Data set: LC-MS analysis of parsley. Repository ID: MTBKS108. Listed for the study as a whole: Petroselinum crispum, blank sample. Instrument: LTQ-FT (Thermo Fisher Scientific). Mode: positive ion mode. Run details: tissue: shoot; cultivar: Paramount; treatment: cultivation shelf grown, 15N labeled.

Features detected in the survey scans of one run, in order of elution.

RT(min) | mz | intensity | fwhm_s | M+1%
103.96 | 613.6914 | 4.0e4 | 69 | -
103.96 | 520.4630 | 3.9e4 | 88 | -
103.96 | 688.4220 | 3.8e4 | 40 | -
103.96 | 841.1269 | 3.6e4 | 66 | -
103.96 | 517.9666 | 3.4e4 | 65 | -
103.99 | 614.3400 | 1.1e5 | 13 | -
103.99 | 1120.6136 | 7.7e4 | 55 | -
103.99 | 750.2041 | 7.6e4 | 101 | -
103.99 | 1124.1132 | 6.8e4 | 63 | -
103.99 | 1127.6346 | 6.7e4 | 61 | -
103.99 | 612.6469 | 6.1e4 | 95 | -
103.99 | 748.6433 | 6.0e4 | 278 | -
103.99 | 789.8537 | 5.5e4 | 4 | -
103.99 | 1105.7786 | 4.4e4 | 6 | -
103.99 | 425.3159 | 3.7e4 | 13 | -
104.01 | 552.9034 | 7.6e4 | 14 | -
104.01 | 585.4223 | 4.6e4 | 42 | -
104.06 | 737.4832 | 3.4e4 | 15 | -
104.08 | 600.3803 | 4.1e4 | 16 | -
104.11 | 393.2039 | 4.6e4 | 9 | -
104.14 | 1026.6852 | 1.1e5 | 10 | 74
104.14 | 614.3850 | 7.3e4 | 8 | -
104.14 | 1047.6147 | 5.2e4 | 10 | 73
104.14 | 552.9371 | 5.1e4 | 22 | -
104.14 | 502.6777 | 3.7e4 | 10 | -
104.14 | 505.3201 | 3.7e4 | 13 | 27
104.16 | 393.2426 | 3.8e4 | 10 | 35
104.19 | 614.3540 | 7.4e4 | 19 | -
104.19 | 552.9213 | 6.4e4 | 18 | -
104.19 | 612.2630 | 5.7e4 | 15 | -
104.19 | 655.3767 | 4.6e4 | 20 | 56
104.19 | 502.6571 | 4.4e4 | 30 | -
104.25 | 581.4000 | 8.8e4 | 52 | 44
104.25 | 940.6017 | 8.5e4 | 25 | 64
104.25 | 979.6135 | 8.2e4 | 20 | 62
104.25 | 614.3456 | 7.4e4 | 26 | -
104.25 | 693.4560 | 3.5e4 | 15 | -
104.28 | 954.6178 | 1.2e5 | 24 | 53
104.28 | 932.5448 | 5.7e4 | 31 | -
104.31 | 747.5054 | 5.4e4 | 16 | 44
104.36 | 931.5413 | 1.1e5 | 35 | -
104.36 | 789.8796 | 3.7e4 | 34 | -
104.39 | 631.4005 | 3.9e4 | 30 | 49
104.39 | 649.4297 | 3.8e4 | 15 | 41
104.42 | 435.2898 | 8.2e4 | 17 | 21
104.42 | 645.4161 | 5.1e4 | 17 | 35
104.42 | 602.4179 | 4.3e4 | 17 | -
104.45 | 691.1573 | 5.8e4 | 22 | -
104.48 | 601.4281 | 8.9e4 | 20 | -
104.48 | 602.4308 | 5.7e4 | 15 | 22
104.48 | 502.6653 | 3.8e4 | 8 | -
104.51 | 639.4030 | 4.3e4 | 15 | 38
104.56 | 614.3561 | 7.4e4 | 15 | -
104.56 | 605.4034 | 4.3e4 | 15 | 31
104.56 | 502.6588 | 3.9e4 | 22 | -
104.59 | 614.3433 | 5.6e4 | 7 | -
104.59 | 691.1337 | 5.0e4 | 19 | -
104.59 | 552.9179 | 4.8e4 | 12 | -
104.67 | 584.4240 | 9.6e4 | 23 | 53
104.67 | 655.2699 | 4.2e4 | 12 | 51
104.67 | 529.3294 | 4.0e4 | 12 | 39
104.70 | 614.3312 | 5.5e4 | 13 | -
104.70 | 552.8981 | 5.0e4 | 13 | -
104.73 | 552.9338 | 3.5e4 | 24 | -
104.79 | 552.9093 | 4.8e4 | 26 | -
104.79 | 627.2750 | 3.8e4 | 13 | -
104.88 | 552.9239 | 4.3e4 | 22 | -
104.88 | 282.2793 | 4.1e4 | 13 | -
104.91 | 594.5646 | 4.9e4 | 19 | 36
104.94 | 691.1535 | 4.4e4 | 9 | -
